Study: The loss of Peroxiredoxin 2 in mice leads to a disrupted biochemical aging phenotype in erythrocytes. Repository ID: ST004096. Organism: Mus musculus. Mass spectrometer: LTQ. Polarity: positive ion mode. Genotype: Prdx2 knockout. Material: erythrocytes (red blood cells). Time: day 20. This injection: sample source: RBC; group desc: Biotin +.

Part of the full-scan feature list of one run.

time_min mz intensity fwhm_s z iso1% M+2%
1.56 335.2 8.1e3 2 - - -
1.56 362.2 6.1e3 3 - - -
1.57 329.5 1.2e4 6 - - -
1.57 122.2 1.0e4 14 - - -
1.57 378.1 8.6e3 6 - - -
1.59 295.2 5.8e3 7 - - -
1.60 411.4 1.3e4 14 - - -
1.60 294.1 9.8e3 3 - - -
1.60 146.1 1.1e4 20 - - -
1.61 226.1 1.1e4 3 - - -
1.61 412.1 6.6e3 3 - - -
1.61 249.1 6.5e3 6 - - -
1.63 323.3 2.1e4 2 - - -
1.63 645.2 1.3e4 2 - - -
1.64 336.9 2.8e4 2 1 20 11
1.64 302.1 5.9e3 4 - - -
1.66 350.2 1.1e4 2 - - -
1.66 121.1 4.0e4 19 - - -
1.66 352.1 1.2e4 2 1 33 -
1.67 101.2 1.4e4 38 - - -
1.68 144.1 1.1e4 16 - - -
1.70 134.2 1.7e4 13 - - -
1.70 418.6 6.1e3 6 - - -
1.71 117.1 1.5e4 10 - - -
1.71 461.1 8.9e3 2 1 30 30
1.71 243.1 8.3e3 14 - - -
1.72 162.1 1.3e4 19 - - -
1.72 240.1 2.3e4 2 - - -
1.73 422.1 5.9e3 2 - - -
1.75 491.1 2.8e4 2 1 17 11
1.75 410.6 6.1e3 6 - - -
1.76 249.1 6.8e3 4 - - -
1.77 329.9 1.6e4 7 - - -
1.78 568.0 9.4e3 2 - - -
1.78 160.1 9.3e3 20 - - -
1.78 120.2 6.2e3 37 - - -
1.80 375.6 1.1e4 2 - - -
1.80 750.2 7.4e3 2 - - -
1.80 223.1 2.2e4 20 - - -
1.81 434.0 8.3e3 3 - - -
1.82 105.1 1.2e4 20 - - -
1.84 302.2 3.0e4 2 1 30 -
1.84 207.1 1.2e4 38 - - -
1.85 568.0 5.5e4 2 1 18 -
1.85 305.1 1.2e4 2 - - -
1.85 128.2 1.1e4 30 - - -
1.85 447.2 1.1e4 2 - - -
1.85 319.0 8.0e3 2 - - -
1.85 408.3 7.7e3 2 - - -
1.85 424.2 7.0e3 3 - - -
1.85 538.8 6.7e3 2 - - -
1.85 592.1 6.6e3 3 - - -
1.85 289.0 6.5e3 3 - - -
1.85 277.1 6.3e3 3 - - -
1.85 234.0 4.7e4 13 - - -
1.85 308.1 1.9e4 2 - - -
1.85 280.1 1.7e4 2 - - -
1.85 446.1 1.6e4 2 - - -
1.85 368.1 1.4e4 2 - - -
1.85 354.2 1.2e4 2 - - -
1.85 390.0 1.2e4 2 - - -
1.85 307.2 1.1e4 3 - - -
1.85 452.0 7.6e3 2 - - -
1.85 350.1 6.1e3 2 - - -
1.85 352.2 6.0e3 2 - - -
1.85 294.1 6.0e3 3 - - -
1.85 353.1 5.8e3 2 - - -
1.86 567.0 1.5e4 4 - - -
1.86 344.9 1.2e4 2 - - -
1.86 287.0 1.1e4 4 - - -
1.86 343.8 8.6e3 2 - - -
1.86 282.0 8.2e3 2 - - -
1.86 332.0 7.3e3 4 - - -
1.86 321.2 7.1e3 4 - - -
1.86 322.2 7.0e3 3 - - -
1.86 461.3 6.6e3 2 - - -
1.86 306.1 6.2e3 2 - - -
1.86 519.1 5.9e3 3 - - -
1.86 520.9 5.8e3 3 - - -
1.87 419.2 9.7e3 5 - - -
1.87 266.2 8.3e3 3 - - -
1.87 336.4 6.7e3 4 - - -
1.87 276.1 6.1e3 3 - - -
1.87 432.2 1.1e4 2 1 30 -
1.87 296.2 5.9e3 3 - - -
1.88 412.0 7.5e3 4 - - -
1.89 225.1 1.5e4 3 - - -
1.90 100.1 4.7e4 3 - - -
1.90 380.2 1.8e4 1 1 18 -
1.90 312.3 6.0e3 2 - - -
1.92 329.8 1.3e4 21 - - -
1.92 475.1 1.1e4 2 1 36 -
1.93 121.1 4.0e4 20 - - -
1.93 328.1 6.1e3 2 - - -
1.93 491.2 5.7e3 2 - - -
1.95 436.1 4.3e4 2 1 22 9
1.95 304.0 6.7e3 29 - - -
1.98 217.1 4.4e4 29 - - -
1.98 231.1 1.6e4 3 - - -
1.98 246.1 1.0e4 14 - - -
1.98 266.1 9.1e3 2 - - -
1.98 226.1 1.9e4 2 - - -
1.98 214.1 1.0e4 21 - - -
1.98 329.1 7.3e3 5 - - -
2.01 422.1 1.5e4 3 1 22 -
2.02 316.2 2.1e4 2 1 33 -
2.03 237.1 7.6e3 45 - - -
2.04 220.1 4.4e4 2 1 18 -
2.04 409.1 6.6e3 9 - - -
2.06 445.1 3.4e4 2 1 28 12
2.06 244.1 7.0e3 20 - - -
2.07 208.1 1.3e4 21 - - -
2.07 411.0 1.0e4 7 - - -
2.09 805.4 6.4e3 8 - - -
2.10 229.0 2.7e4 2 - - -
2.11 233.2 1.4e4 9 - - -
2.11 392.1 9.2e3 3 1 42 -
2.12 329.4 1.6e4 4 - - -
2.12 280.0 2.1e4 4 - - -
2.12 216.2 1.6e4 9 - - -
2.12 252.1 6.3e3 8 - - -
2.13 402.3 6.8e3 2 1 43 -
2.15 271.1 8.5e3 17 - - -
2.15 273.1 6.8e3 6 - - -
2.15 322.3 5.8e3 5 - - -
2.17 146.1 2.1e4 4 - - -
2.17 278.3 1.1e4 9 - - -
2.17 385.2 6.0e3 6 - - -
2.18 394.4 4.9e4 7 - - -
2.18 417.3 1.3e4 16 - - -
2.18 410.6 1.1e4 12 - - -
2.18 409.4 5.9e3 10 - - -
2.19 300.2 1.3e4 2 - - -
2.19 599.3 6.0e3 3 - - -
2.20 369.3 7.9e3 17 - - -
2.21 232.1 2.7e4 3 - - -
2.21 340.7 1.5e4 1 1 17 -
2.21 423.0 8.2e3 4 - - -
2.21 310.1 7.6e3 6 - - -
2.21 336.5 6.9e3 3 - - -
2.21 309.1 6.9e3 4 - - -
2.21 427.0 6.9e3 3 - - -
2.21 518.9 6.1e3 2 1 48 -
2.22 604.0 4.4e4 2 1 30 9
2.22 354.5 1.3e4 2 - - -
2.22 312.2 1.3e4 2 - - -
2.22 692.5 9.5e3 3 - - -
2.22 344.0 8.7e3 2 - - -
2.22 314.1 8.4e3 4 - - -
2.22 378.1 6.4e3 3 - - -
2.22 360.0 6.4e3 3 - - -
2.22 681.2 6.1e3 2 - - -
2.22 340.2 6.0e3 4 - - -
2.22 294.1 8.7e3 3 - - -
2.22 318.1 8.2e3 2 - - -
2.22 358.0 6.8e3 2 - - -
2.22 482.8 6.4e3 3 - - -
2.22 426.1 5.8e3 4 - - -
2.23 320.1 6.2e3 3 - - -
2.24 298.1 3.5e4 2 - - -
2.24 205.1 3.3e4 23 - - -
2.24 408.9 6.5e3 7 - - -
2.25 117.1 1.2e4 7 - - -
2.26 261.1 1.4e4 4 - - -
2.26 316.2 4.9e4 2 1 22 -
2.26 445.1 3.0e4 2 1 29 -
2.26 270.1 1.6e4 2 - - -
2.26 275.1 6.4e3 3 - - -
2.26 412.9 5.7e3 3 - - -
2.27 523.8 5.7e3 5 - - -
2.28 164.0 3.5e4 45 - - -
2.29 390.5 7.8e3 6 - - -
2.29 244.1 2.0e4 2 - - -
2.29 233.2 1.5e4 23 - - -
2.30 240.1 5.7e4 5 1 24 -
2.30 121.1 3.4e4 22 - - -
2.30 148.2 2.1e4 46 - - -
2.30 245.1 1.9e4 6 - - -
2.30 239.2 1.5e4 23 - - -
2.31 412.6 6.7e3 14 - - -
2.33 301.7 6.3e3 3 - - -
2.34 246.1 1.4e4 7 - - -
2.34 410.1 9.0e3 7 - - -
2.34 301.1 7.5e3 8 - - -
2.37 183.1 1.7e4 24 - - -
2.37 410.5 1.5e4 8 - - -
2.39 260.0 1.1e4 10 - - -
2.39 140.2 6.8e3 22 - - -
2.40 411.6 2.8e4 13 - - -
2.40 278.3 1.2e4 12 - - -
2.40 288.0 8.5e3 17 - - -
2.40 393.4 7.0e3 3 - - -
2.40 194.1 2.0e4 45 - - -
2.41 189.1 1.2e4 24 - - -
2.41 533.1 7.9e3 2 1 38 14
2.42 411.0 2.1e4 3 - - -
2.42 410.0 8.6e3 2 - - -
2.42 122.2 8.1e3 22 - - -
2.43 429.1 6.0e3 3 - - -
2.45 467.3 6.3e3 3 - - -
